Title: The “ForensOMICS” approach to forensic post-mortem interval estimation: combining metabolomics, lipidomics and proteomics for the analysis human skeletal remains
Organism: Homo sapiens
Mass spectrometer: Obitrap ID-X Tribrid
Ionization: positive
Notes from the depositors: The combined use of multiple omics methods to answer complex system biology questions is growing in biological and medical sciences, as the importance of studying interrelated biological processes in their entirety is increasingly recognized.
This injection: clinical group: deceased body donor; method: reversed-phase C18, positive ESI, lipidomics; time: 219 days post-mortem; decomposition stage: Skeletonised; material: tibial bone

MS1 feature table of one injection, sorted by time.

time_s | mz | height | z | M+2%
556 | 553.727 | 4.2e5 | - | -
556 | 569.071 | 2.3e5 | - | -
556 | 627.104 | 2.3e5 | - | -
556 | 828.703 | 2.2e5 | - | -
556 | 542.427 | 1.9e5 | - | -
557 | 763.623 | 7.5e5 | 1 | -
557 | 365.322 | 2.2e5 | - | -
557 | 514.378 | 2.0e5 | - | -
558 | 616.566 | 9.5e5 | 1 | -
558 | 701.610 | 4.6e5 | 1 | -
558 | 903.720 | 4.1e5 | - | -
558 | 827.702 | 3.8e5 | - | -
558 | 746.668 | 3.0e5 | - | -
558 | 828.652 | 2.8e5 | - | -
558 | 924.643 | 2.6e5 | - | -
558 | 639.642 | 2.6e5 | - | -
558 | 512.448 | 2.5e5 | - | -
558 | 932.140 | 2.2e5 | - | -
558 | 497.390 | 2.1e5 | - | -
558 | 661.490 | 1.9e5 | - | -
559 | 678.603 | 9.0e5 | 1 | -
559 | 531.563 | 6.2e5 | 1 | -
559 | 856.683 | 5.7e5 | 1 | -
559 | 709.615 | 5.6e5 | - | -
559 | 887.569 | 3.7e5 | 1 | -
559 | 758.682 | 2.8e5 | 1 | -
559 | 668.622 | 4.0e5 | 1 | -
559 | 806.689 | 2.0e5 | - | -
560 | 670.652 | 6.6e5 | 1 | -
560 | 701.679 | 3.0e5 | - | -
560 | 780.673 | 2.5e5 | - | -
560 | 628.604 | 5.7e5 | 1 | -
560 | 640.642 | 3.6e5 | - | -
560 | 668.597 | 3.3e5 | 1 | -
560 | 840.693 | 2.1e5 | - | -
561 | 1114.357 | 2.6e5 | 1 | 76
561 | 691.673 | 1.8e5 | - | -
561 | 760.647 | 2.3e5 | - | -
562 | 874.727 | 6.2e5 | 1 | 23
562 | 642.582 | 2.8e5 | 1 | -
562 | 781.677 | 1.9e5 | - | -
563 | 924.746 | 2.3e5 | 1 | -
563 | 574.521 | 2.1e5 | - | -
563 | 940.741 | 2.0e5 | 1 | -
563 | 682.636 | 3.7e5 | 1 | -
563 | 866.601 | 1.8e5 | - | -
564 | 503.531 | 2.0e5 | - | -
564 | 814.679 | 8.8e5 | 1 | 16
564 | 545.578 | 2.1e5 | - | -
564 | 898.787 | 2.0e5 | - | -
565 | 768.672 | 7.3e5 | 1 | -
565 | 740.642 | 4.2e5 | - | -
565 | 908.772 | 4.0e5 | 1 | -
565 | 610.579 | 3.0e5 | - | -
565 | 1131.298 | 2.3e5 | 1 | -
567 | 749.607 | 4.1e5 | 1 | -
567 | 728.629 | 9.9e5 | 1 | -
567 | 742.693 | 3.2e5 | 1 | -
568 | 723.632 | 1.0e6 | 1 | -
568 | 709.615 | 9.6e5 | 1 | 14
568 | 583.594 | 3.4e5 | 1 | -
568 | 436.401 | 3.1e5 | - | -
568 | 874.678 | 2.7e5 | 1 | -
568 | 623.589 | 2.2e5 | - | -
568 | 1130.297 | 1.8e5 | - | -
569 | 745.704 | 3.3e5 | 1 | -
569 | 871.694 | 3.2e5 | 1 | -
569 | 824.699 | 5.2e5 | 1 | -
569 | 547.508 | 2.4e5 | - | -
569 | 575.414 | 2.3e5 | - | -
569 | 529.463 | 2.2e5 | - | -
570 | 833.606 | 3.2e5 | - | -
570 | 729.725 | 2.4e5 | 1 | -
570 | 860.273 | 2.3e5 | 1 | 96
570 | 576.537 | 2.2e5 | - | -
570 | 627.104 | 2.0e5 | - | -
570 | 508.459 | 1.9e5 | - | -
570 | 549.509 | 1.9e5 | - | -
571 | 811.625 | 6.4e5 | 1 | -
571 | 636.782 | 3.6e5 | - | -
571 | 729.552 | 2.3e5 | - | -
571 | 854.749 | 2.2e5 | - | -
571 | 470.854 | 2.1e5 | - | -
571 | 686.507 | 2.0e5 | - | -
571 | 469.864 | 1.9e5 | - | -
571 | 420.321 | 1.8e5 | - | -
571 | 766.657 | 8.7e5 | 1 | -
571 | 725.608 | 1.9e5 | 1 | -
572 | 820.704 | 9.9e5 | 1 | 20
572 | 792.673 | 6.2e5 | 1 | -
572 | 974.752 | 4.2e5 | 1 | -
572 | 559.594 | 3.2e5 | - | -
572 | 771.613 | 3.1e5 | - | -
572 | 770.668 | 2.6e5 | 1 | -
572 | 649.634 | 2.6e5 | - | -
572 | 624.959 | 2.2e5 | - | -
572 | 859.105 | 2.1e5 | - | -
572 | 797.628 | 2.0e5 | - | -
572 | 641.779 | 1.8e5 | - | -
572 | 666.641 | 5.0e5 | 1 | -
